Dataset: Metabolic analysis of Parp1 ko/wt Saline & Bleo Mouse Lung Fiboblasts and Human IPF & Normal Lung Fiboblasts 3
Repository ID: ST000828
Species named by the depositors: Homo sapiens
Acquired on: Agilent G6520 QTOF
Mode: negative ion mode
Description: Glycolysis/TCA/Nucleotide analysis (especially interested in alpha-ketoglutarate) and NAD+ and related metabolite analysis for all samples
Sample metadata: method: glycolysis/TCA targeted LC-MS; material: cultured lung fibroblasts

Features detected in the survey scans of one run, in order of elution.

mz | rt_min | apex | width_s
223.019 | 29.48 | 7.3e2 | 23
339.034 | 29.48 | 6.3e2 | 7
1040.321 | 29.48 | 6.2e2 | 12
248.040 | 29.49 | 1.4e3 | 25
177.035 | 29.51 | 6.7e2 | 9
150.936 | 29.51 | 5.9e2 | 20
345.088 | 29.53 | 8.0e2 | 63
757.981 | 29.53 | 5.8e2 | 96
194.907 | 29.54 | 1.4e3 | 103
199.167 | 29.54 | 9.0e2 | 21
174.987 | 29.54 | 7.9e2 | 11
253.218 | 29.56 | 1.2e3 | 23
271.158 | 29.56 | 5.6e2 | 9
728.996 | 29.59 | 1.0e3 | 77
269.244 | 29.59 | 7.1e2 | 9
208.069 | 29.63 | 1.1e3 | 12
417.075 | 29.64 | 6.7e2 | 8
174.057 | 29.64 | 6.5e2 | 14
330.916 | 29.66 | 8.5e2 | 7
223.018 | 29.68 | 6.3e2 | 18
151.051 | 29.68 | 5.8e2 | 25
725.512 | 29.68 | 5.5e2 | 18
253.215 | 29.69 | 1.1e3 | 25
958.242 | 29.69 | 8.7e2 | 8
249.971 | 29.71 | 6.2e2 | 13
171.136 | 29.73 | 1.4e3 | 53
299.005 | 29.73 | 7.7e2 | 17
312.904 | 29.73 | 7.1e2 | 8
603.955 | 29.73 | 6.3e2 | 30
316.062 | 29.73 | 5.7e2 | 51
330.918 | 29.74 | 8.8e2 | 7
280.984 | 29.74 | 6.0e2 | 9
113.022 | 29.74 | 5.8e2 | 19
250.039 | 29.74 | 5.7e2 | 29
233.926 | 29.76 | 6.9e2 | 13
235.180 | 29.78 | 1.5e3 | 125
897.016 | 29.78 | 7.6e2 | 45
959.977 | 29.79 | 1.5e3 | 57
325.183 | 29.79 | 7.6e2 | 27
223.022 | 29.79 | 7.6e2 | 11
174.987 | 29.79 | 7.2e2 | 7
279.231 | 29.79 | 7.1e2 | 48
257.238 | 29.79 | 6.4e2 | 11
435.086 | 29.79 | 5.8e2 | 11
234.924 | 29.79 | 5.6e2 | 10
130.088 | 29.86 | 8.3e2 | 40
183.003 | 29.86 | 6.0e2 | 11
211.062 | 29.89 | 5.7e2 | 31
171.101 | 29.91 | 7.4e2 | 22
271.160 | 29.91 | 6.7e2 | 13
263.054 | 29.93 | 1.0e3 | 40
265.147 | 29.93 | 8.3e2 | 15
435.076 | 29.93 | 7.8e2 | 9
312.908 | 29.93 | 7.2e2 | 11
177.039 | 29.94 | 9.5e2 | 34
274.051 | 29.96 | 1.1e3 | 90
339.029 | 29.96 | 7.3e2 | 20
1008.001 | 29.98 | 8.4e2 | 146
693.970 | 29.98 | 7.3e2 | 61
994.028 | 29.98 | 6.3e2 | 103
176.986 | 29.99 | 8.4e2 | 33
225.079 | 29.99 | 6.1e2 | 45
325.018 | 30.01 | 8.3e2 | 19
417.075 | 30.01 | 7.1e2 | 27
234.920 | 30.01 | 6.8e2 | 13
242.218 | 30.01 | 5.9e2 | 13
152.935 | 30.03 | 5.9e2 | 25
227.201 | 30.04 | 1.6e3 | 108
312.905 | 30.06 | 7.6e2 | 11
978.975 | 30.08 | 8.9e2 | 103
134.894 | 30.09 | 1.5e3 | 83
253.214 | 30.09 | 9.7e2 | 4
941.003 | 30.14 | 6.9e2 | 68
265.144 | 30.14 | 6.1e2 | 5
250.978 | 30.16 | 5.6e2 | 8
271.085 | 30.18 | 7.0e2 | 43
312.908 | 30.19 | 9.0e2 | 61
171.101 | 30.19 | 7.6e2 | 40
325.184 | 30.19 | 6.9e2 | 22
293.177 | 30.21 | 1.3e3 | 41
209.066 | 30.21 | 7.8e2 | 13
187.097 | 30.21 | 7.2e2 | 6
248.042 | 30.23 | 1.3e3 | 56
330.919 | 30.23 | 8.3e2 | 12
281.247 | 30.24 | 1.5e3 | 101
253.218 | 30.24 | 1.2e3 | 20
305.021 | 30.26 | 9.0e2 | 23
136.891 | 30.26 | 7.5e2 | 59
728.996 | 30.28 | 1.0e3 | 25
121.031 | 30.28 | 1.0e3 | 35
279.233 | 30.29 | 5.9e2 | 28
234.921 | 30.31 | 7.1e2 | 14
265.145 | 30.31 | 6.0e2 | 7
173.957 | 30.33 | 7.8e2 | 92
250.035 | 30.33 | 6.3e2 | 33
724.984 | 30.33 | 6.1e2 | 47
269.244 | 30.34 | 6.5e2 | 19
209.069 | 30.34 | 6.2e2 | 7
249.974 | 30.36 | 8.9e2 | 46
423.086 | 30.36 | 7.2e2 | 15
709.937 | 30.36 | 5.5e2 | 11
330.916 | 30.38 | 8.4e2 | 29
176.988 | 30.38 | 7.3e2 | 14
339.033 | 30.41 | 6.6e2 | 16
262.062 | 30.43 | 6.3e2 | 21
174.057 | 30.43 | 5.6e2 | 15
177.040 | 30.44 | 8.2e2 | 7
225.077 | 30.46 | 6.9e2 | 21
417.067 | 30.46 | 6.1e2 | 9
299.003 | 30.48 | 9.6e2 | 45
234.923 | 30.48 | 7.2e2 | 48
347.007 | 30.48 | 5.5e2 | 8
265.148 | 30.49 | 7.7e2 | 40
209.931 | 30.49 | 7.6e2 | 6
174.957 | 30.49 | 6.8e2 | 7
253.216 | 30.51 | 1.0e3 | 67
176.983 | 30.51 | 6.0e2 | 7
150.932 | 30.51 | 5.8e2 | 8
142.018 | 30.53 | 5.6e2 | 7
250.977 | 30.54 | 6.9e2 | 18
211.066 | 30.54 | 6.5e2 | 12
281.249 | 30.58 | 1.3e3 | 7
274.055 | 30.58 | 7.9e2 | 9
856.978 | 30.59 | 1.0e3 | 84
1034.993 | 30.59 | 7.7e2 | 41
208.071 | 30.61 | 1.4e3 | 74
269.247 | 30.63 | 7.2e2 | 6
150.935 | 30.63 | 6.3e2 | 8
684.601 | 30.63 | 5.9e2 | 45
435.082 | 30.64 | 8.2e2 | 74
357.931 | 30.64 | 6.5e2 | 17
969.001 | 30.64 | 5.8e2 | 21
325.018 | 30.66 | 9.1e2 | 34
288.908 | 30.66 | 9.0e2 | 63
209.933 | 30.66 | 8.5e2 | 11
725.502 | 30.66 | 6.9e2 | 7
116.970 | 30.68 | 1.1e3 | 21
249.973 | 30.68 | 7.7e2 | 37
171.137 | 30.69 | 1.5e3 | 85
279.229 | 30.69 | 7.6e2 | 6
248.042 | 30.74 | 1.4e3 | 54
174.956 | 30.74 | 7.4e2 | 28
603.959 | 30.74 | 6.2e2 | 12
380.984 | 30.74 | 6.1e2 | 28
263.053 | 30.81 | 1.3e3 | 24
1046.014 | 30.81 | 6.6e2 | 12
151.053 | 30.81 | 6.1e2 | 11
897.014 | 30.83 | 6.7e2 | 13
223.020 | 30.83 | 6.2e2 | 13
757.975 | 30.83 | 5.9e2 | 10
177.038 | 30.84 | 8.7e2 | 17
725.991 | 30.86 | 6.2e2 | 35
293.174 | 30.89 | 8.9e2 | 7
345.087 | 30.89 | 7.6e2 | 32
152.931 | 30.89 | 6.7e2 | 8
233.923 | 30.91 | 7.3e2 | 24
982.289 | 30.91 | 5.9e2 | 6
112.984 | 30.91 | 5.7e2 | 26
271.159 | 30.94 | 8.3e2 | 17
130.086 | 30.94 | 8.2e2 | 15
116.072 | 30.94 | 7.9e2 | 25
339.029 | 30.94 | 5.9e2 | 27
305.017 | 30.96 | 1.0e3 | 44
884.007 | 30.96 | 7.5e2 | 29
357.926 | 30.96 | 7.4e2 | 9
715.971 | 30.96 | 6.5e2 | 41
709.943 | 30.96 | 6.1e2 | 15
293.178 | 30.99 | 1.1e3 | 50
199.168 | 30.99 | 8.7e2 | 53
209.936 | 30.99 | 7.0e2 | 8
316.063 | 30.99 | 6.6e2 | 19
724.488 | 31.01 | 8.6e2 | 83
235.182 | 31.04 | 9.5e2 | 6
312.904 | 31.04 | 7.4e2 | 13
223.023 | 31.04 | 6.4e2 | 5
325.014 | 31.06 | 8.8e2 | 7
345.091 | 31.06 | 7.9e2 | 5
999.016 | 31.08 | 6.2e2 | 74
263.051 | 31.09 | 1.3e3 | 22
269.245 | 31.09 | 8.8e2 | 93
209.067 | 31.09 | 8.6e2 | 31
796.022 | 31.09 | 7.9e2 | 90
211.062 | 31.09 | 5.9e2 | 20
177.036 | 31.13 | 7.9e2 | 14
173.955 | 31.13 | 6.7e2 | 4
177.040 | 31.16 | 1.1e3 | 8
194.905 | 31.18 | 1.3e3 | 52
330.916 | 31.19 | 1.1e3 | 32
271.084 | 31.19 | 6.6e2 | 16
757.976 | 31.19 | 6.3e2 | 47
728.996 | 31.21 | 1.1e3 | 45
435.081 | 31.21 | 8.3e2 | 13
347.008 | 31.21 | 7.3e2 | 31
262.061 | 31.21 | 6.4e2 | 15
856.980 | 31.23 | 1.1e3 | 69
299.002 | 31.23 | 8.1e2 | 60
325.013 | 31.23 | 7.8e2 | 5
305.019 | 31.23 | 7.8e2 | 15
173.957 | 31.24 | 6.6e2 | 46
151.053 | 31.24 | 5.7e2 | 21
